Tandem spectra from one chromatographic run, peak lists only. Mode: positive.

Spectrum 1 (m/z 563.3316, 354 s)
121.066:44 505.336:141 506.339:57 563.340:999

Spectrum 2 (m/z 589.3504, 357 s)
79.057:62 93.071:34 97.030:33 97.103:75 99.083:30 105.071:67 107.052:49 107.087:465 109.068:61 113.060:185 121.102:235 125.062:85 125.098:733 126.102:46 129.057:47 131.086:53 132.090:37 143.106:41 149.098:536 150.103:69 167.108:999 168.111:178 185.119:611 186.122:102 203.128:147 273.136:105 297.171:71 299.148:100 351.216:147 352.221:83 369.226:59 387.240:69 558.015:38 563.292:46 565.304:48

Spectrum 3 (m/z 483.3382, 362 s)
213.168:39 299.260:80 308.289:48 417.239:63 423.184:86 435.243:68 436.241:38 437.263:542 438.269:135 449.259:49 483.345:999

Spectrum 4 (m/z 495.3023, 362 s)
223.076:56 431.249:90 432.249:48 435.248:71 449.259:73 467.273:120 495.309:999

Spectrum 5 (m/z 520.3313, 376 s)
86.098:49 104.109:296 105.110:41 125.003:30 184.075:999 185.080:62 337.272:39 481.330:90 502.328:51

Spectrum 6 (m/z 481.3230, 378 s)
405.159:61 479.314:999 481.328:245

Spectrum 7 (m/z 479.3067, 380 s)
95.089:24 352.858:19 409.140:25 479.313:999

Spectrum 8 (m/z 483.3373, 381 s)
136.924:17 480.318:63 481.327:110 483.344:999

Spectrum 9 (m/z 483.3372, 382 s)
188.922:61 480.319:153 481.328:999

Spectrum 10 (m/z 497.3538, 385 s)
135.117:39 136.920:30 145.106:46 159.117:22 163.151:47 175.149:39 184.075:45 189.164:23 215.177:31 217.197:32 219.173:25 245.196:22 255.213:27 263.203:59 399.332:25 421.343:38 437.205:37 440.359:24 457.364:51 495.309:134 497.360:999

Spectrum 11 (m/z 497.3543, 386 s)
111.083:41 159.115:40 164.150:38 184.076:51 439.359:32 495.311:144 497.361:999

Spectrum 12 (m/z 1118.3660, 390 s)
497.360:411 498.367:247 515.369:42 644.011:999 645.013:211

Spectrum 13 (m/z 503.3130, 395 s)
99.989:8 445.313:130 446.320:49 447.319:11 465.335:16 501.296:82 503.319:999

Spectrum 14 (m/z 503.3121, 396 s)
82.948:142 445.317:999 446.319:402 465.334:321 466.340:156 501.293:848

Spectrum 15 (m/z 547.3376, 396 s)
489.340:999 490.342:131 501.295:284

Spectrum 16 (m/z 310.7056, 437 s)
81.070:54 93.073:84 95.086:73 97.993:221 105.072:51 107.087:99 109.105:118 119.086:109 121.103:154 123.118:94 133.104:144 135.118:192 145.103:60 147.119:95 149.134:47 159.118:155 161.134:131 163.150:85 173.133:135 175.150:62 187.151:56 189.165:105 201.163:89 203.180:47 205.143:74 211.143:72 215.183:77 219.140:65 220.147:65 222.156:135 226.152:62 231.160:848 232.164:70 240.165:999 241.169:75 249.169:281

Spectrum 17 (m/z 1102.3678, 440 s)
481.366:401 482.366:113 644.011:999 645.016:151 646.012:31

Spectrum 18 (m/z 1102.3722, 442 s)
481.368:289 482.370:116 644.011:999 645.015:167

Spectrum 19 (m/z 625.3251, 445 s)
393.972:30 475.994:30 477.990:44 540.006:119 558.016:37 622.029:999 623.032:267

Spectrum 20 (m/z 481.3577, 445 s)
95.088:171 107.087:135 121.101:91 135.118:105 139.112:150 147.119:171 149.134:314 163.150:82 173.132:140 177.162:82 187.149:174 189.168:94 191.142:93 199.150:82 201.167:182 207.176:83 215.182:134 219.175:140 227.179:221 231.177:66 245.192:347 255.212:94 267.222:95 269.229:62 273.226:181 285.220:135 299.236:70 311.245:75 382.315:64 409.341:98 421.351:134 422.349:103 439.355:347 440.363:130 479.351:999 481.363:91

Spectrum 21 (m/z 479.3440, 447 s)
95.087:109 107.087:121 111.082:87 119.086:126 121.104:137 135.118:153 139.113:158 147.119:132 149.134:309 159.120:110 161.135:198 163.153:108 173.134:99 175.149:125 177.164:139 189.165:112 195.176:93 201.166:110 215.183:135 219.175:238 227.182:265 231.178:94 245.190:642 246.197:100 255.211:121 273.222:178 285.228:138 287.239:121 299.237:90 381.316:98 409.345:101 421.348:160 422.359:93 439.358:342 440.359:128 479.351:999

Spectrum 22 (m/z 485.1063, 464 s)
259.560:45 485.112:999

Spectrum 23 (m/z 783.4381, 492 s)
200.957:668 216.922:511 295.153:529 309.167:795 313.126:598 383.165:482 409.222:749 479.264:674 511.290:778 512.285:529 681.380:558 695.390:999

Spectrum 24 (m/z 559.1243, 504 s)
82.945:999 301.214:999 311.294:999

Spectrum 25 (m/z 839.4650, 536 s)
295.156:34 296.154:9 342.773:9 383.165:21 384.176:9 479.262:23 553.292:8 567.316:47 568.312:20 655.336:21 751.421:30 752.444:23 839.475:999

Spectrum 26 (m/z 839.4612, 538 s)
295.154:999 479.259:839 567.320:839 655.324:826 751.426:999

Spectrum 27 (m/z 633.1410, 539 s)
223.064:11 225.058:8 227.044:9 242.847:6 266.999:6 268.999:8 281.048:7 284.815:9 285.012:9 286.016:7 287.007:13 299.066:11 301.067:6 301.215:6 355.067:9 356.075:6 357.066:11 361.031:9 372.102:5 373.102:6 633.149:999

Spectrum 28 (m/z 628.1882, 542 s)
162.998:140 167.059:188 223.067:639 225.049:287 281.054:312 285.013:452 286.011:269 297.085:147 299.061:514 300.065:149 301.059:135 355.073:999 356.069:216 357.073:330 359.025:283 371.098:306 429.095:182 625.033:370 625.323:193

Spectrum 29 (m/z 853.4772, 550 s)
197.080:9 295.152:16 309.165:22 383.170:10 397.184:21 479.264:27 493.288:9 567.316:26 568.312:11 581.337:47 582.329:17 655.330:10 669.349:20 751.418:14 765.440:22 766.440:12 813.961:16 853.490:999

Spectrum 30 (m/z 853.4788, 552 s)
309.170:553 360.327:596 373.197:697 384.171:611 479.259:999 493.268:769 567.316:962 581.329:934 655.332:553 669.338:999 751.410:712

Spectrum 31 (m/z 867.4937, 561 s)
190.905:392 295.159:293 309.164:336 384.168:194 397.186:230 493.291:264 581.335:999 582.342:227 595.344:317 677.389:283 683.360:302 747.427:213 765.440:431 766.440:588 779.451:300

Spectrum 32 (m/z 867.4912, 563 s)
383.167:658 479.269:742 581.335:999 765.427:734

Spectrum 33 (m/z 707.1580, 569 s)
184.890:8 190.903:10 223.068:15 299.063:14 355.069:9 356.066:8 357.071:18 358.070:11 431.090:14 707.168:999

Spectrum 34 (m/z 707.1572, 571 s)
184.891:511 216.925:225 223.062:286 225.064:253 267.000:220 284.817:360 285.011:335 287.012:337 299.063:516 300.066:253 301.068:260 343.013:248 355.073:613 356.070:713 357.069:685 359.031:999 360.029:258 361.026:375 373.112:317 431.094:319

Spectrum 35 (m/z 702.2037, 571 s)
80.948:128 167.058:100 184.889:91 223.064:447 224.061:92 225.045:119 267.003:123 281.053:259 284.818:133 285.008:280 287.004:115 288.006:87 299.064:350 300.061:123 301.062:107 341.015:152 355.071:999 356.069:224 357.067:170 359.029:536 360.026:102 361.032:97 371.103:226 372.100:112 373.086:137 429.093:176 431.088:125 445.113:126

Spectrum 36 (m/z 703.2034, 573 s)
64.978:98 184.889:116 196.868:107 223.067:247 266.998:161 284.814:97 285.008:151 299.061:139 301.064:175 341.017:281 342.026:97 355.070:999 356.070:177 357.067:226 359.028:315 371.101:224 429.090:235 446.713:97 465.703:98 504.676:109

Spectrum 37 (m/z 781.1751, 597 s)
196.866:8 208.034:8 223.066:13 224.064:10 225.062:9 281.053:11 283.046:8 285.012:18 286.021:7 287.014:7 297.082:12 299.064:26 300.067:16 301.058:12 341.025:7 342.769:7 343.005:6 355.072:35 356.070:29 357.069:43 358.068:14 359.031:15 360.029:13 361.030:9 362.030:6 371.102:14 372.106:17 373.103:13 375.074:7 429.088:13 431.087:20 432.094:12 446.126:12 447.122:7 505.110:7 781.186:999

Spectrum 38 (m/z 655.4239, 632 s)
228.149:24 255.133:30 417.240:27 443.293:40 445.274:205 446.275:90 460.295:763 461.298:300 462.301:30 655.433:999

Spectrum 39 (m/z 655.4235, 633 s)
183.064:23 191.106:22 321.136:22 417.242:26 445.274:189 446.281:52 460.296:666 461.303:198 653.349:23 655.433:999

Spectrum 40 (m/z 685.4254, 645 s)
123.044:714 400.990:500 519.261:999

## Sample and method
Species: Mus musculus
Instrument: maXis
This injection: material: feces; treatment: control virus (no DREADD) with C21; genotype: TH-Cre; time: day 9 of C21
Keywords: mouse, enteric nervous system
Accession: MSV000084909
